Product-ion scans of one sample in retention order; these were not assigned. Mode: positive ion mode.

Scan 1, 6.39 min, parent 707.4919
707.4919 100
704.4532 2
705.4714 2
705.4180 1
184.0734 1
355.2813 1
407.2747 1
175.1062 1
325.2028 1
411.1926 1
437.2184 1
277.1843 1
356.2821 1
428.0469 1
704.4004 1
703.4358 1
521.3394 1
519.3228 1
704.5267 1
111.0415 1
485.8326 1
267.1284 1

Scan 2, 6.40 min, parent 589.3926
589.3896 100
587.4029 23
389.2160 14
149.1012 10
321.2442 10
390.2577 8
503.3224 8
548.0298 8
325.1913 8
587.3529 8
545.2971 8
531.3167 7
531.3845 7
361.2285 7
195.1407 7
471.2214 7
165.1281 7
357.2098 7
447.2765 7
169.1023 7
339.2472 7
255.2620 6

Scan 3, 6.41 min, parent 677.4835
677.4810 100
675.4222 7
184.0727 5
325.1973 5
619.4384 4
355.2822 4
674.3982 4
409.1776 4
471.1335 3
629.4100 3
149.1302 3
376.2443 3
389.2549 3
392.2609 3
503.3133 3
125.0976 3
291.1928 3
417.2664 3
674.4402 3
331.2180 2
251.1484 2
176.0269 2

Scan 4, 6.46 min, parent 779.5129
779.5110 100
777.4835 19
776.5066 12
548.3647 9
145.1012 9
305.1669 9
776.5378 9
759.7977 8
355.2843 8
389.2051 8
635.3923 8
684.9183 8
441.2015 7
203.1860 7
775.5014 7
775.5554 7
605.3793 7
195.1056 7
253.1124 7
551.2953 7
708.4896 7
142.0927 7

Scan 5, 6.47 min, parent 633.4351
633.4306 100
631.4121 24
317.1717 20
630.2407 13
125.0974 12
311.2097 12
265.0945 12
320.2266 11
514.3751 11
311.2545 11
335.1786 11
434.2567 11
430.3083 10
249.1669 9
418.2174 9
288.1969 9
545.3560 9
631.8984 9
82.0458 8
387.2437 8
339.2397 8
142.9806 8

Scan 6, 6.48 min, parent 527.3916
527.3907 100
525.3311 3
213.1135 3
524.8441 3
401.2365 2
157.1146 2
169.0997 2
173.1380 2
245.1906 2
121.0670 2
130.0793 2
145.0986 2
433.8138 2
129.0562 2
171.0473 2
197.1297 2
206.8764 2
524.3496 2
105.0681 2
445.3037 2
524.4386 2
251.1769 2

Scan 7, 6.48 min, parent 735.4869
735.4859 100
733.4755 15
507.2733 7
733.4287 7
463.3037 6
732.4645 6
193.1309 5
401.2219 5
491.3282 5
227.0673 5
278.1453 4
732.3940 4
95.0925 4
231.1148 4
422.2166 4
731.4726 4
150.1447 4
165.0949 4
438.9482 4
208.2343 4
213.1228 4
405.3096 4

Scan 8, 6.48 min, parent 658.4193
658.4170 100
599.2560 17
195.1047 15
655.3867 14
245.1389 14
655.3134 13
473.3636 11
387.2346 11
251.1990 10
656.4314 10
171.1015 10
451.3331 10
623.4529 10
500.3602 10
397.3304 9
655.4303 9
313.1166 9
599.4010 9
656.3612 9
321.2474 9
656.3187 8
531.3463 8

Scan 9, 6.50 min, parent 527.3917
527.3915 100
105.0706 3
145.1022 3
525.3338 3
331.1790 3
250.1817 3
496.7895 2
160.1172 2
345.6534 2
429.4423 2
121.1084 2
169.0953 2
201.1681 2
348.3019 2
385.7045 2
413.2729 2
278.2909 2
127.0354 2
135.1165 2
248.9725 2
359.0985 2
261.1518 2

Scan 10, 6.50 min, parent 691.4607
691.4583 100
689.4445 9
227.1306 7
530.3493 5
503.2874 4
463.2417 4
211.0932 4
273.1747 4
121.1045 4
233.1207 4
505.2966 4
688.4189 4
419.2874 3
133.1016 3
461.2455 3
507.3071 3
161.1353 3
377.2579 3
670.7396 3
391.2910 3
217.1220 3
463.2597 3

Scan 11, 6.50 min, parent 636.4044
636.4063 100
633.3247 55
633.4319 42
634.3268 26
634.4382 19
317.1718 17
171.0965 8
319.1919 7
633.9488 6
223.0931 6
231.1738 6
321.2805 6
249.1448 5
95.0478 5
229.1492 5
181.0833 5
365.1358 4
217.1418 4
167.0757 4
221.1194 4
318.1698 4
505.7517 4

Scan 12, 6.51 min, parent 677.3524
677.3536 100
675.4536 23
184.0737 16
557.4036 13
558.4052 11
95.0866 6
283.1168 6
616.4391 6
185.0735 5
239.0896 5
493.3300 5
142.9368 5
674.4229 5
119.0861 5
205.1187 5
331.2043 5
519.3354 5
559.3996 4
149.1350 4
243.1268 4
331.1753 4
355.2783 4

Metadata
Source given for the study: Homo sapiens
Acquired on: maXis
Preparation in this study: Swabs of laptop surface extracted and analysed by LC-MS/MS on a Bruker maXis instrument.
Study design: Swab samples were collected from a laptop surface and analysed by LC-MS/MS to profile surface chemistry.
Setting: laptop surface
Material: laptop surface swab
Title: laptop v3
Keywords: Laptop
